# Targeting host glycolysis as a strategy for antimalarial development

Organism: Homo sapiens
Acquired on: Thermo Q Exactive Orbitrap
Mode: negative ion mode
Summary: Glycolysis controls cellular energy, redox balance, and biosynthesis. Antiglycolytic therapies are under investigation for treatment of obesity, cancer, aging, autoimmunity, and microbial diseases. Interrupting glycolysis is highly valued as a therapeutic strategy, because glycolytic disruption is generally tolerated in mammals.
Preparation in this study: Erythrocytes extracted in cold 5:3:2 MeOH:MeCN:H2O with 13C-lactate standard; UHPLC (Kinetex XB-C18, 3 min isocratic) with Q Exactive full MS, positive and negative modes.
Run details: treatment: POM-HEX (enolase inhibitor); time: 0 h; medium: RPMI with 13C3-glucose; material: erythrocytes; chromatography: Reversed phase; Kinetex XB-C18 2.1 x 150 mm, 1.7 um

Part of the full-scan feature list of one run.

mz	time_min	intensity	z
183.138	0.08	6.1e3	-
171.047	0.10	7.0e3	-
74.989	0.13	7.7e3	-
171.065	0.14	9.8e3	-
183.040	0.15	9.0e3	-
195.051	0.15	6.7e3	-
238.119	0.16	7.8e3	-
214.119	0.19	8.0e3	-
125.927	0.22	9.2e3	-
173.081	0.23	9.8e3	-
190.985	0.23	9.3e3	-
180.066	0.23	9.1e3	-
134.060	0.23	7.8e3	-
184.035	0.24	7.9e3	-
205.072	0.24	7.5e3	-
165.058	0.25	7.1e3	-
123.030	0.28	9.6e3	-
121.050	0.28	8.5e3	-
219.175	0.28	8.5e3	-
186.055	0.28	8.3e3	-
118.049	0.28	8.2e3	-
176.933	0.28	7.7e3	-
97.028	0.29	9.3e3	-
63.991	0.29	8.6e3	-
185.056	0.29	8.4e3	-
151.061	0.31	9.4e3	-
260.104	0.31	9.2e3	-
130.058	0.31	8.4e3	-
204.903	0.31	7.6e3	-
353.049	0.32	8.0e3	-
163.039	0.32	6.6e3	-
118.021	0.33	9.4e3	-
173.081	0.34	9.9e3	-
135.970	0.34	9.7e3	-
235.995	0.34	8.9e3	-
159.047	0.34	8.4e3	-
141.054	0.34	8.3e3	-
125.023	0.34	8.2e3	-
61.988	0.34	6.9e3	-
183.004	0.34	6.8e3	-
